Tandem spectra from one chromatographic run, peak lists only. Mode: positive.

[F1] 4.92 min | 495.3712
59.0620	6
153.0533	9
169.0503	4
177.0903	4
195.0361	57
217.1273	3
237.0822	100
237.1094	3
293.2230	8
307.2343	4
373.3076	18
391.3139	5
399.3647	4
405.3476	2
415.1981	5
415.3459	7
415.3672	11
419.3497	21
423.3458	16
427.3674	12
431.1125	4
431.1277	10
431.3664	12
445.3716	11
463.2362	4
463.3045	5
463.3622	3
495.3730	7

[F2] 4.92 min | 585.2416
165.0925	4
169.0478	4
195.0355	100
237.0824	78
265.1834	6
289.2126	6
337.3498	8
373.0651	12
391.3225	15
399.3641	5
403.3526	6
405.3346	24
415.3597	29
419.3554	46
423.3476	73
431.2487	6
431.3653	10
445.3615	26
463.2559	7
463.3151	4
463.3795	13
495.2983	9
495.3648	9
495.3800	11
495.4130	6
495.4648	5
524.9745	16
585.2462	58

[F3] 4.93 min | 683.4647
59.0633	16
195.0351	16
211.1998	3
237.0845	7
348.9656	3
373.0787	3
391.0768	1
415.2203	2
419.3504	1
419.3705	1
423.3481	5
431.3513	2
431.3672	2
452.9765	1
463.3801	2
495.2780	2
495.3846	7
524.9730	7
525.0244	1
525.1100	1
525.4042	1
585.2424	20
585.3011	2
585.4202	3
585.4705	12
666.2991	2
681.2819	2
683.4630	100

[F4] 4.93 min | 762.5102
184.0728	10
195.0350	4
237.0812	2
463.3804	2
524.9676	3
573.4869	34
585.2431	6
621.4857	2
683.4674	100
683.5524	4
762.5166	22

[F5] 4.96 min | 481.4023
59.0632	62
139.0744	5
150.0979	5
166.0544	4
167.0674	4
177.0920	9
178.0948	9
195.0404	8
201.1411	5
224.0640	3
232.1412	3
287.1525	3
308.3133	3
386.3573	3
391.9700	4
393.4068	3
400.3644	8
400.3823	3
404.3633	16
418.3818	12
423.2366	3
428.3516	17
436.4168	4
440.3315	3
446.3724	83
463.3917	5
464.3817	100
481.4018	81

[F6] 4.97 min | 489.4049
59.0629	25
164.0845	3
165.0880	2
167.0706	2
177.0870	2
195.0356	8
237.0827	15
294.9922	3
295.1347	3
308.3027	2
400.3768	4
404.3664	7
410.3446	2
418.3638	2
428.3494	2
428.3710	7
431.3533	19
445.3817	2
446.3737	29
447.0241	3
464.3830	28
471.4229	3
481.1859	3
481.2974	4
481.3332	3
481.3573	3
481.4030	22
489.4080	100

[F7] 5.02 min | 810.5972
557.1639	4
616.1782	100
810.6017	17

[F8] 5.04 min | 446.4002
139.0743	12
140.0788	5
149.0249	3
149.1313	3
163.1445	3
164.1059	8
165.0542	2
174.0892	2
195.0356	5
196.0395	2
203.1264	3
238.9994	5
239.0937	2
288.2050	2
290.2890	6
307.3028	3
308.3017	8
367.3414	2
385.2746	82
385.3481	13
418.3768	4
428.3887	100
433.3302	8
433.3915	3

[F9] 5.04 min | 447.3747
59.0629	4
139.0742	2
150.0956	2
164.1062	7
176.1069	2
188.1040	2
195.0349	21
202.1209	4
237.0803	3
253.0892	13
290.2929	4
307.3006	4
308.3042	9
367.3332	4
385.2738	36
385.3477	6
389.0657	3
400.3589	5
413.3632	2
418.3737	4
428.3904	100
429.3937	48
433.3396	4
447.3754	16

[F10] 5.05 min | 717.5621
165.1077	2
184.0731	59
193.0809	2
195.0354	21
253.0898	12
290.3004	3
308.3046	2
367.3306	3
371.0618	2
385.2716	22
385.3438	3
405.3704	3
414.3676	2
423.9568	1
427.0425	2
428.3898	48
429.3488	2
429.3929	64
433.3020	2
446.3814	43
446.9648	1
447.2366	2
447.3743	17
447.4002	22
447.4333	3
576.5045	3
659.3382	5
717.5577	100

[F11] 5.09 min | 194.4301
88.9372	14
92.9319	2
114.9530	4
116.9680	100
134.9779	4
152.9888	5

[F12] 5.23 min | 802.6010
184.0724	27
743.4562	2
784.5870	16
790.5486	2
795.5203	6
796.5499	100

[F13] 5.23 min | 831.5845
184.0725	12
619.4623	2
784.5881	15
795.5185	2
796.5500	35
802.5466	100
831.5812	24

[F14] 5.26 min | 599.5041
147.1198	1
203.1772	2
239.2408	1
311.2581	1
313.2741	12
339.2908	1
343.2574	1
578.4349	28
578.4998	1
594.3213	1
594.4326	5
594.4572	1
594.5103	1
597.6212	1
599.5033	100

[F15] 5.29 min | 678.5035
184.0730	12
339.2911	9
618.1845	5
625.5217	100
678.5071	27

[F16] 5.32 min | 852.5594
184.0728	15
575.5040	14
599.5056	3
616.1744	5
649.5201	100
784.5115	3
834.5268	68
835.5368	2
852.5567	98

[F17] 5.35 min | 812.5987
184.0727	17
339.2890	2
601.5158	60
616.1775	3
617.1788	11
618.1808	43
625.5183	12
626.5220	20
627.5255	100
671.4958	3
723.5419	4
728.5223	3
754.5402	85
786.5292	43
786.5956	27

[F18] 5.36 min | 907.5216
184.0727	5
283.0185	7
339.2894	1
559.1620	1
601.5175	4
616.1762	2
617.1799	7
618.0028	2
618.1830	25
623.5173	2
625.5193	9
626.5210	9
627.5280	50
647.5040	15
671.4854	1
754.5402	41
786.5194	2
786.5936	2
812.2134	23
812.5376	54
907.5343	100

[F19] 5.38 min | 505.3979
59.0629	16
311.3082	3
332.3436	7
340.3578	54
350.3468	11
366.2293	2
367.2290	4
367.3774	100
505.3992	14

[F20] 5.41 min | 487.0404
137.0967	4
149.0959	7
159.1182	3
163.1118	11
165.0911	53
173.1322	3
175.1102	4
176.0804	3
177.0909	11
187.1122	4
191.1065	12
201.1270	3
203.1060	3
205.1221	10
219.1382	5
233.1570	2
247.1699	2
275.2003	2
303.2349	2
401.3419	4
411.3670	3
414.3472	2
427.0159	4
429.3733	100
445.0225	4
487.0338	3

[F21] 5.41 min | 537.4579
146.8743	2
163.1131	5
165.0908	18
177.0941	4
177.1313	5
189.0928	2
191.1123	7
205.1231	6
219.1383	2
233.1555	3
247.1765	3
250.9924	6
251.0037	2
269.0060	5
289.2211	5
303.2369	2
342.9277	3
360.9314	6
373.3211	2
401.3485	4
411.3521	3
414.3488	3
427.0109	14
429.3385	3
429.3759	100
445.0274	19
487.0340	4

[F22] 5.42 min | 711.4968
184.0728	28
701.5618	17
704.5242	100

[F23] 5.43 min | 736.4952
184.0727	13
528.4786	2
595.4719	16
618.1851	3
652.4705	4
701.5625	20
704.5232	100
711.5436	10
736.4977	20

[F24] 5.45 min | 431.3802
116.9682	1
149.0959	1
150.1003	1
163.1104	2
164.1152	2
165.0906	10
166.0940	12
167.0699	1
167.0959	4
176.1156	1
177.0915	1
178.0937	2
179.1017	1
191.1068	1
192.1098	1
193.1123	1
195.0354	15
205.1211	1
206.1233	2
207.1287	1
220.1432	1
221.1446	1
235.1587	1
237.0833	21
346.2850	1
403.3523	2
413.3714	1
431.3795	100

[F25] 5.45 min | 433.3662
164.1137	2
165.0902	7
166.0947	7
195.0350	14
206.1247	3
237.0817	17
403.3457	3
431.3795	100
433.3663	7

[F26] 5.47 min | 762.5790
184.0726	46
577.5081	2
689.5616	100
704.5252	20
762.5827	17

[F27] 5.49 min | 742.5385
184.0734	49
730.5417	100
742.5419	53

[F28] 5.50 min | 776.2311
184.0727	20
281.0548	2
355.0708	4
371.1011	6
429.0834	2
445.1205	3
730.5421	16
742.5405	16
766.5402	100
776.2365	11

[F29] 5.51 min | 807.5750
184.0731	44
185.0763	2
780.5572	100
807.5671	40

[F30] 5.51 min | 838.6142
184.0725	12
625.5211	4
643.4691	14
653.5440	5
756.5421	3
767.4633	10
780.5549	100
807.5665	7
808.5849	4
814.5878	6
826.5392	66
838.6068	20

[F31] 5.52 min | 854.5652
184.0732	20
625.5226	2
643.4697	5
653.5451	7
767.4648	6
780.5558	100
807.5712	4
826.5389	29
838.6093	22
854.5705	69

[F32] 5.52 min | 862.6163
184.0728	14
677.5496	2
780.5557	8
804.5570	100
826.5394	2
854.5738	17
862.6082	20

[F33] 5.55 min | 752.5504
146.9813	11
327.2901	9
547.4711	22
563.5038	28
569.4550	82
601.5200	27
613.5189	99
693.4477	100
750.1444	5

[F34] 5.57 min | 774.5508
184.0733	55
589.5203	40
602.5242	10
633.4897	15
754.5403	100
774.5446	65

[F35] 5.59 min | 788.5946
184.0726	14
730.5399	100
741.5519	5
788.5950	22

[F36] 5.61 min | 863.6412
184.0725	13
678.5555	3
804.5557	10
805.5608	100
830.5721	28

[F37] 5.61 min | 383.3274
59.0631	4
67.0530	3
69.0716	3
95.0901	1
131.0834	4
137.1315	6
145.0989	9
147.0792	3
147.1186	5
149.0947	7
157.1006	2
159.1139	12
161.0954	2
175.1103	2
177.1255	14
191.1399	1
271.2080	3
299.2792	7
301.2910	1
365.3284	8
383.3303	100

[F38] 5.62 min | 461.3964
137.0995	2
147.0886	2
147.1145	3
149.0935	4
149.1288	4
155.0739	3
161.0957	5
171.1191	4
175.1112	3
177.0908	14
177.1273	11
191.1442	4
195.0443	4
207.2131	3
229.1568	4
243.1752	2
253.2003	5
383.3318	100
387.3741	3
429.3783	23
461.3974	34

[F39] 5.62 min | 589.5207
59.0616	3
145.1032	2
149.0945	2
149.1315	3
177.0925	9
177.1276	9
189.1584	2
191.1425	5
191.1794	3
201.0447	7
211.1444	3
215.1395	11
229.1646	7
303.2431	3
317.2817	5
357.3194	3
365.3136	2
373.3049	2
383.3313	93
383.3741	8
387.3576	3
395.0732	15
395.0889	2
429.3737	34
443.3936	7
461.4005	74
589.5211	100

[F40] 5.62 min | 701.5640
184.0726	41
383.3314	5
461.4012	4
589.5221	12
692.5226	100
701.5596	16

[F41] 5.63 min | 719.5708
184.0726	43
589.5207	3
692.5233	24
701.5616	7
719.5706	100

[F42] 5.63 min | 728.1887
184.0724	27
589.5206	3
692.5315	12
701.5659	4
719.5684	100

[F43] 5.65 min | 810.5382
184.0729	37
616.1780	50
621.4836	3
625.5203	23
804.5574	100

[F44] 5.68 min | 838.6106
184.0732	15
578.5238	3
780.5558	100
838.6099	20

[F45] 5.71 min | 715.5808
184.0720	64
285.2449	6
330.2794	2
547.4726	85
571.4742	54
574.4907	2
577.5184	51
613.2712	8
613.5266	2
688.4956	45
712.4911	33
715.5773	100

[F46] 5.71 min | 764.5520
184.0732	100
577.5215	5
578.5231	7
579.5278	24
621.4880	4
622.4929	12
623.4960	66
756.5573	47

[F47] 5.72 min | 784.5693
184.0723	16
185.0749	4
186.0771	5
187.0796	1
577.5234	2
578.5228	3
579.5253	16
599.5052	1
621.4900	4
622.4929	7
623.4969	42
643.4677	2
741.4580	1
756.5552	8
764.5190	40
782.0748	1
784.5728	100

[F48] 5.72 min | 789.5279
184.0724	21
185.0761	5
186.0769	3
579.5258	7
604.5406	6
622.4925	3
623.4960	16
643.4739	4
648.5079	7
731.5449	12
756.5582	5
764.5173	18
780.5560	10
781.5604	3
783.5707	5
784.5049	11
784.5739	100

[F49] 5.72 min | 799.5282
184.0718	18
185.0756	3
502.2986	2
579.5306	5
604.5398	10
614.5196	4
621.4785	3
622.4965	2
623.4987	18
627.5387	4
643.4791	2
648.5044	14
731.5466	24
741.4578	3
756.5554	4
764.5152	10
764.5493	4
764.5961	2
780.5533	14
781.5535	4
783.5626	4
784.4890	10
784.5693	100
789.5648	39
799.5316	4

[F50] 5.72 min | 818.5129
184.0724	55
388.3006	4
476.3111	10
526.3188	8
529.3175	5
579.5218	4
604.5338	13
614.5231	15
622.4867	6
623.4910	16
647.5024	4
648.5112	16
731.5436	20
741.4395	5
756.5549	4
759.4423	9
760.5720	11
760.6049	4
764.5117	12
780.5542	14
781.5531	8
783.5567	5
783.5804	9
784.5002	18
784.5728	100
789.5635	69
799.5491	22
799.5908	7

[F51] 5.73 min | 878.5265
184.0727	15
185.0756	2
577.5207	2
578.5247	6
818.5214	2
818.5682	3
855.5077	2
855.5770	100
878.5264	22

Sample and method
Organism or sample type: Rattus norvegicus
Preparation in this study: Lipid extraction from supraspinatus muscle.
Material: supraspinatus muscle
Setting: left shoulder
Time: 30 days after surgery
Health: rotator cuff tear
Dataset: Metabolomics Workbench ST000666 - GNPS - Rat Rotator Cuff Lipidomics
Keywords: Metabolomics Workbench, ST000666, MS analysis
